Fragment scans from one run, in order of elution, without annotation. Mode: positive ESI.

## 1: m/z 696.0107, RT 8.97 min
strong (>30%): 152.007 173.155 195.007 198.855 203.129 233.172 239.050 313.193 365.202 397.075 487.315 508.834 567.403 694.464

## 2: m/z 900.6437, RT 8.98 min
strong (>30%): 117.091 175.132 233.175 234.177 255.156 291.221 389.249 853.575
medium (5-30%): 88.054 108.084 123.117 250.040 292.097 815.585

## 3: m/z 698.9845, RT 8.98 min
strong (>30%): 698.983
medium (5-30%): 101.095 123.044 173.156 195.966 199.068 203.125 249.879 263.224 295.894 369.258 371.238 463.857 584.796

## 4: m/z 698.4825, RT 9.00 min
strong (>30%): 698.483
medium (5-30%): 159.128 173.156 185.154 203.127 211.134 235.969 255.126 263.958 313.192 330.167 407.199 408.951 453.293

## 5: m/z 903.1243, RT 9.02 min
strong (>30%): 903.122
medium (5-30%): 101.095 117.091 175.133 186.128 233.173 291.217 372.250 389.246 430.278 563.379 872.571 900.645 901.601

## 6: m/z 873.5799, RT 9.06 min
strong (>30%): 873.577
medium (5-30%): 87.046 117.092 181.093 203.128 425.245 475.298 533.323 607.203 822.145 849.665 870.108 871.098 871.611

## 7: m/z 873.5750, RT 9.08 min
strong (>30%): 87.044 873.579
medium (5-30%): 175.130 203.127 206.144 256.158 317.882 341.195 415.231 473.271 649.415 650.416 870.112 870.605

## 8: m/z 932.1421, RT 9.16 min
strong (>30%): 932.140
medium (5-30%): 117.087 175.133 247.101 263.117 435.848 505.335 545.372 679.458 680.456 809.296 901.583 929.670 930.625

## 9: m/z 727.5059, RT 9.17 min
strong (>30%): 727.502
medium (5-30%): 100.083 185.121 231.195 232.206 272.697 297.149 314.840 371.236 384.787 420.009 468.875 629.061 725.819

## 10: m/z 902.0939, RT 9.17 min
strong (>30%): 902.094
medium (5-30%): 87.043 88.049 175.132 199.147 203.126 261.145 261.170 359.209 399.239 650.437 765.502 823.535 899.627

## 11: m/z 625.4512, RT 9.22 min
strong (>30%): 622.027 623.033
medium (5-30%): 148.963 186.120 244.167 246.926 295.890 351.961 368.945 389.242 455.991 503.327 540.005 622.903

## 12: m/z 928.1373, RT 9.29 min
strong (>30%): 87.046 117.091 145.084 203.128 258.166 457.265 591.366
medium (5-30%): 115.076 159.142 233.178 319.211 320.216 341.188 377.245

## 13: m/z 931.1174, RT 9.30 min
strong (>30%): 931.119
medium (5-30%): 87.044 145.090 175.132 200.119 203.126 213.115 417.248 475.293 591.363 928.137 928.649 929.139 929.257

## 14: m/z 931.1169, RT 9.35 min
strong (>30%): 87.045 931.112
medium (5-30%): 157.125 173.155 175.126 203.127 341.195 399.244 533.323 708.463 765.488 928.138 928.640 929.139

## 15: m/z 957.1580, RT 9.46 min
strong (>30%): 87.044 145.088 203.129 261.167 957.168
medium (5-30%): 157.120 200.124 221.137 341.195 359.201 418.249 515.308 841.736 955.173

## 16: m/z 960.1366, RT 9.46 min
strong (>30%): 960.138
medium (5-30%): 87.043 157.120 203.127 233.178 261.169 359.206 475.284 707.467 823.545 836.510 939.631 957.156 957.660

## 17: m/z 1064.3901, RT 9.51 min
strong (>30%): 1064.391
medium (5-30%): 75.029 89.060 119.051 133.086 147.045 164.081 167.055 178.120 207.106 239.092 249.149 251.132 355.073

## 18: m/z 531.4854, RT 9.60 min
strong (>30%): 531.485
medium (5-30%): 98.067 158.966 163.003 191.009 195.971 222.131 295.896 368.922 368.951 400.006 423.211 528.352 529.405

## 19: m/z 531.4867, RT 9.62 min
strong (>30%): 531.486
medium (5-30%): 87.983 97.064 148.008 160.039 193.993 195.968 197.079 203.067 209.093 217.963 285.956 343.146 368.955

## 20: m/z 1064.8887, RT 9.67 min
strong (>30%): 119.053 163.076 1063.386 1064.893
medium (5-30%): 133.086 136.104 147.046 148.032 207.104 221.080 239.095 251.129 381.227 929.231

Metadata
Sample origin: Homo sapiens
Instrument: maXis
Sample: material: axilla skin swab; side: Left; extract: methanol 100%; time: clinic visit; clinical group: transplant recipients, chronic illness; method: reverse phase C18, ESI positive, maXis Impact HD; treatment: immunosuppressant therapy after organ transplant
Study: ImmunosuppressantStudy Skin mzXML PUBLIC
